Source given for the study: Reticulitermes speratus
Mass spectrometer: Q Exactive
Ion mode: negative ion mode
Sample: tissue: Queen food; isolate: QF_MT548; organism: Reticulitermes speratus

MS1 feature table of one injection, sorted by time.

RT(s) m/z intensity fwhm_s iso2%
1116 371.9031 3.0e4 572 -
1116 563.1321 8.5e3 18 -
1121 390.8729 8.5e4 7 -
1121 498.7879 7.0e4 7 -
1121 507.8015 6.3e4 7 -
1121 512.7982 5.5e4 9 -
1121 350.8598 4.1e4 7 -
1121 351.8699 3.8e4 7 -
1121 379.8657 3.6e4 11 -
1121 537.7923 2.4e4 11 -
1121 453.7902 1.0e4 27 -
1123 342.8793 9.6e4 339 -
1123 488.8114 7.3e4 24 -
1123 472.8377 6.0e4 84 -
1123 274.8913 6.0e4 316 -
1123 404.8496 5.4e4 33 -
1123 358.8534 5.3e4 327 -
1123 304.9099 4.0e4 7 -
1123 482.7923 3.4e4 7 -
1123 334.8655 3.2e4 7 -
1123 326.8319 2.3e4 7 -
1123 386.8438 2.2e4 7 -
1123 420.8230 2.1e4 7 -
1123 466.8196 2.1e4 11 -
1123 537.7518 2.0e4 7 -
1123 308.8655 2.0e4 7 -
1123 340.8377 1.9e4 9 -
1123 572.7727 1.9e4 9 -
1123 350.9131 1.9e4 11 -
1123 550.7820 1.5e4 9 -
1123 618.7691 1.4e4 12 -
1123 424.8000 1.4e4 24 -
1123 484.7929 1.3e4 6 -
1123 478.7810 1.2e4 16 -
1123 605.7405 1.2e4 11 -
1123 634.7423 1.2e4 19 -
1123 433.8310 1.1e4 29 -
1123 388.8438 8.7e3 39 -
1123 357.8562 8.3e3 14 -
1123 340.8837 8.3e3 34 -
1127 353.3082 1.7e4 6 -
1128 285.2451 1.0e4 6 -
1133 379.8654 8.3e4 7 -
1133 568.7754 5.7e4 16 -
1133 351.8701 5.5e4 7 -
1133 650.7345 5.4e4 13 -
1133 453.8099 4.9e4 14 -
1133 521.8163 4.8e4 17 -
1133 432.8230 4.7e4 7 -
1133 416.8491 3.9e4 7 -
1133 342.8567 3.7e4 7 -
1133 346.8659 3.6e4 16 -
1133 506.7834 3.5e4 10 -
1133 381.8609 3.4e4 7 -
1133 482.8148 3.0e4 7 -
1133 475.8131 2.8e4 7 -
1133 566.7770 2.6e4 7 -
1133 360.8833 2.5e4 7 -
1133 290.8553 2.5e4 7 -
1133 274.8604 2.4e4 10 -
1133 543.7679 2.4e4 7 -
1133 344.8669 2.3e4 8 -
1133 455.7899 2.3e4 7 -
1133 582.7496 2.2e4 12 -
1133 392.8713 2.2e4 12 -
1133 361.8919 2.1e4 7 -
1133 575.7910 1.9e4 14 -
1133 591.7647 1.8e4 8 -
1133 262.8597 1.7e4 10 -
1133 339.8590 1.6e4 12 -
1133 605.7795 1.6e4 14 -
1133 342.8270 1.6e4 12 -
1133 320.8667 1.4e4 14 -
1133 556.8182 1.2e4 12 -
1133 412.8547 1.2e4 17 -
1133 344.8536 1.1e4 10 -
1133 493.8233 1.0e4 5 -
1133 486.7903 1.0e4 20 -
1133 347.8740 9.9e3 9 -
1133 383.8590 9.8e3 26 -
1133 336.8809 9.1e3 40 -
1133 363.9576 9.0e3 25 -
1133 427.8441 8.6e3 95 -
1133 389.8762 8.6e3 187 -
1135 641.4315 2.4e4 12 -
1138 482.7920 2.1e4 11 -
1138 240.9118 9.4e3 87 -
1142 496.8293 1.0e4 124 -
1142 404.8675 8.7e3 235 -
1152 428.8411 2.1e4 225 -
1152 551.7822 1.1e4 14 -
1152 535.8092 1.0e4 58 -
1156 310.9330 2.0e4 304 -
1156 634.7431 8.9e3 16 -
1159 333.9413 9.7e3 141 -
1161 453.2564 2.4e4 9 -
1161 553.1910 1.2e4 8 -
1161 399.3503 1.0e4 14 -
1161 439.8909 8.4e3 101 -
1163 469.2287 4.3e4 12 38
1163 514.2265 4.0e4 9 -
1163 475.2473 2.6e4 9 -
1163 537.2174 1.7e4 9 -
1163 491.2216 1.4e4 11 -
1163 459.2736 1.4e4 9 -
1163 419.9874 1.2e4 140 -
1163 485.2731 1.2e4 7 -
1163 574.7730 1.1e4 70 -
1165 412.8673 2.1e4 225 -
1165 249.0680 1.8e4 46 -
1165 665.3598 1.0e4 8 -
1165 341.8823 1.0e4 118 -
1165 542.8246 8.9e3 50 -
1166 387.8774 6.3e4 467 -
1166 455.8653 2.9e4 325 -
1166 511.7955 2.7e4 12 -
1166 469.7836 1.8e4 12 -
1166 529.8067 1.2e4 12 -
1169 421.1080 1.6e4 18 -
1169 411.8839 1.0e4 45 -
1169 467.8443 8.4e3 99 -
1171 242.9447 6.2e4 630 -
1171 475.7817 1.2e4 36 -
1171 437.8606 9.3e3 78 -
1173 394.8935 3.9e4 88 -
1173 399.8566 1.6e4 145 -
1173 359.8710 1.4e4 484 -
1173 405.8503 1.2e4 149 -
1173 282.9078 9.0e3 107 -
1174 443.8328 3.1e4 88 -
1174 442.8156 3.0e4 141 -
1174 653.4320 3.0e4 6 -
1174 494.8297 2.5e4 197 -
1174 562.8176 1.3e4 61 -
1174 442.8853 1.0e4 49 -
1174 372.9031 9.7e3 37 -
1174 424.8000 9.1e3 63 -
1174 618.7706 8.9e3 15 -
1174 462.8081 8.3e3 22 -
1176 299.2605 1.2e4 12 -
1177 419.1111 1.1e4 18 -
1177 416.8856 1.0e4 92 -
1177 448.8338 9.5e3 72 -
1182 374.8976 1.0e4 83 -
1184 346.8752 1.3e4 51 -
1184 432.8593 1.2e4 75 -
1184 313.2402 9.4e3 20 -
1184 396.8927 9.2e3 31 -
1191 348.8978 2.6e4 87 -
1191 556.7995 2.6e4 89 -
1191 487.8140 2.2e4 243 -
1191 478.8560 2.1e4 139 -
1191 226.9668 1.7e4 241 -
1191 332.9238 1.6e4 85 -
1191 511.8209 1.0e4 58 -
1191 624.7881 9.5e3 70 -
1191 640.7617 9.2e3 84 -
1193 473.8384 9.5e3 41 -
1195 578.7917 1.0e4 44 -
1195 425.8445 8.6e3 62 -
1195 476.8335 8.1e3 27 -
1198 459.8424 1.0e4 45 -
1199 355.3238 1.2e4 11 -
1202 471.8395 3.6e4 373 -
1202 399.3500 1.5e4 8 -
1204 410.8676 7.2e4 290 -
1204 426.8414 6.5e4 314 -
1208 482.7924 1.1e4 17 -
1210 348.8612 6.7e4 6 -
1210 507.8016 3.5e4 6 -
1210 582.7490 8.7e3 11 -
1212 380.8457 8.9e3 72 -
1213 546.8438 1.0e4 57 -
1215 364.8714 2.0e4 92 -
1215 444.8150 1.0e4 192 -
1217 378.9193 1.0e4 141 -
1218 739.4092 4.7e4 9 -
1218 723.4355 4.2e4 7 -
1218 672.4375 2.1e4 7 -
1218 755.3722 1.0e4 7 -
1223 553.2691 4.8e4 14 -
1223 591.2351 3.4e4 14 -
1223 587.2177 2.8e4 14 -
1223 653.2031 2.8e4 9 -
1223 637.2312 1.9e4 16 -
1225 299.9206 9.4e4 8 -
1225 764.5667 9.4e4 8 -
1225 490.2182 9.1e4 8 -
1225 416.8493 7.6e4 12 -
1225 568.2341 7.3e4 14 -
1225 498.2519 7.3e4 10 -
1225 496.2530 6.4e4 12 -
1225 360.8825 4.9e4 14 -
1225 492.2152 4.8e4 10 -
1225 229.9379 4.4e4 12 -
1225 361.8915 3.5e4 14 -
1225 517.2376 3.5e4 8 -
1225 356.8325 3.4e4 14 -
1225 412.8543 3.3e4 18 -
1225 280.9842 3.0e4 30 -
